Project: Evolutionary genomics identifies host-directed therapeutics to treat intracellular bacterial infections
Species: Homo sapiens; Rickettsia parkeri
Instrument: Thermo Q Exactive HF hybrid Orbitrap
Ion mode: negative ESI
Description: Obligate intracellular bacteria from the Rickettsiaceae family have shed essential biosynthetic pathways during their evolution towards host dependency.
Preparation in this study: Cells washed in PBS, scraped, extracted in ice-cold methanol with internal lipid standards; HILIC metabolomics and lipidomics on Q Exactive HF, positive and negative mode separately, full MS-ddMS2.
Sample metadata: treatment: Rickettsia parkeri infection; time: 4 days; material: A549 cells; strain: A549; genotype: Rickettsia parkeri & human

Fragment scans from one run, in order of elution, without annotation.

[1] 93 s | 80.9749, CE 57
# M/Z	Abundance
67.749	999

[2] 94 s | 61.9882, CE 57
# M/Z	Abundance
61.988	999

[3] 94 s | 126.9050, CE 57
# M/Z	Abundance
99.069	11
126.905	999

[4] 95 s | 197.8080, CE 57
# M/Z	Abundance
160.842	371
162.839	999
162.872	20
197.808	699

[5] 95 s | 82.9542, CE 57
# M/Z	Abundance
66.959	108
82.954	999

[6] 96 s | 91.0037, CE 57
# M/Z	Abundance
55.029	832
59.083	751
61.928	927
62.929	999
62.941	886
64.019	746
64.061	813
67.989	859
74.951	874
80.911	747
81.076	818
81.988	864
88.983	798

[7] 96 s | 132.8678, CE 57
# M/Z	Abundance
72.079	15
115.921	47
132.868	999

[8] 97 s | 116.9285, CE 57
# M/Z	Abundance
59.014	255
73.029	56
99.926	663
100.926	28
116.928	999

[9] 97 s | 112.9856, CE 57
# M/Z	Abundance
68.996	999
112.986	36

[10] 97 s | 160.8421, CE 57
# M/Z	Abundance
86.073	7
104.919	9
116.929	8
145.961	7
160.842	999

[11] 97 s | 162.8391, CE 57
# M/Z	Abundance
61.030	7
69.102	9
92.996	28
118.993	42
142.993	13
162.839	999

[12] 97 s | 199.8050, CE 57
# M/Z	Abundance
162.839	835
164.802	20
164.836	753
199.805	999

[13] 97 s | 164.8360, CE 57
# M/Z	Abundance
65.954	17
84.911	21
121.029	560
133.883	18
147.045	38
164.836	999

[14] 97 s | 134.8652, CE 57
# M/Z	Abundance
56.426	11
60.291	13
105.143	13
134.865	999

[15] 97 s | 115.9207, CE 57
# M/Z	Abundance
93.982	32
99.926	725
104.920	39
115.921	999

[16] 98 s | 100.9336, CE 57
# M/Z	Abundance
57.034	999
83.994	549
100.933	785

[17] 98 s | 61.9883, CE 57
# M/Z	Abundance
61.988	999

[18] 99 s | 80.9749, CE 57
# M/Z	Abundance
54.824	809
59.610	905
73.731	999

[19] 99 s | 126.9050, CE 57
# M/Z	Abundance
64.070	10
91.040	10
126.905	999

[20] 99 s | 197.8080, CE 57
# M/Z	Abundance
160.842	356
162.839	999
197.808	705

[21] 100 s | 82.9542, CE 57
# M/Z	Abundance
66.959	109
82.954	999

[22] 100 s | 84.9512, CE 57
# M/Z	Abundance
54.007	14
68.956	126
84.951	999

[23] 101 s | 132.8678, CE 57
# M/Z	Abundance
50.901	14
115.921	47
132.868	999

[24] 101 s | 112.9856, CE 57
# M/Z	Abundance
68.996	999
112.986	33

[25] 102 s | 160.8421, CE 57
# M/Z	Abundance
114.149	7
160.842	999

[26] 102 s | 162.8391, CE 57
# M/Z	Abundance
67.027	6
71.071	7
92.996	29
115.000	7
118.992	55
142.992	14
162.839	999

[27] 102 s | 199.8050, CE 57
# M/Z	Abundance
162.839	805
164.836	708
199.805	999

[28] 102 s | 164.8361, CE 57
# M/Z	Abundance
121.029	999
164.836	677

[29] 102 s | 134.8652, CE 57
# M/Z	Abundance
59.949	12
71.068	11
134.865	999

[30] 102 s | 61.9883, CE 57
# M/Z	Abundance
61.988	999

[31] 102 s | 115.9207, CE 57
# M/Z	Abundance
88.879	50
99.926	944
104.922	65
115.921	999

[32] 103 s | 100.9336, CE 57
# M/Z	Abundance
99.926	999
100.904	84
100.926	70
100.933	95

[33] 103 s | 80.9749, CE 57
# M/Z	Abundance
51.787	844
52.002	999
69.429	858

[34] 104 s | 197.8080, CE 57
# M/Z	Abundance
160.842	381
162.839	999
197.808	784

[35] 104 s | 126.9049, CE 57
# M/Z	Abundance
79.012	13
88.900	11
126.905	999

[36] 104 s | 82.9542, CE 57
# M/Z	Abundance
50.964	5
66.959	127
82.954	999

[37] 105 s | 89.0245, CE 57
# M/Z	Abundance
59.803	61
89.024	999

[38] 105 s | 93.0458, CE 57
# M/Z	Abundance
62.016	70
93.046	999

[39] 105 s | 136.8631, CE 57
# M/Z	Abundance
66.035	70
92.920	26
93.046	999
136.863	183

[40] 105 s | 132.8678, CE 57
# M/Z	Abundance
83.992	15
115.921	40
132.868	999

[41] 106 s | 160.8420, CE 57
# M/Z	Abundance
120.990	9
160.842	999

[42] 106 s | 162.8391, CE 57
# M/Z	Abundance
90.098	7
92.996	37
118.992	57
142.993	15
162.839	999

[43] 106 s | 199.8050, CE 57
# M/Z	Abundance
162.839	999
162.862	22
164.836	985
199.805	864

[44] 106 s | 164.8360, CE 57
# M/Z	Abundance
116.995	30
121.029	856
164.836	999

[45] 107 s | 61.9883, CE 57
# M/Z	Abundance
61.988	999

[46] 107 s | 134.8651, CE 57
# M/Z	Abundance
93.582	20
107.166	17
134.865	999

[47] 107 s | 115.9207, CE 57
# M/Z	Abundance
54.845	44
68.120	45
99.926	887
104.994	43
115.921	999

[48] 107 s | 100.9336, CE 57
# M/Z	Abundance
60.036	398
100.933	999

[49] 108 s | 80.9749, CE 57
# M/Z	Abundance
51.515	863
54.449	958
60.972	999

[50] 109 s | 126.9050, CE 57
# M/Z	Abundance
119.891	10
120.075	9
126.905	999

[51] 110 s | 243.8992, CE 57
# M/Z	Abundance
61.988	999
103.920	34
151.914	22
197.906	152
243.899	335
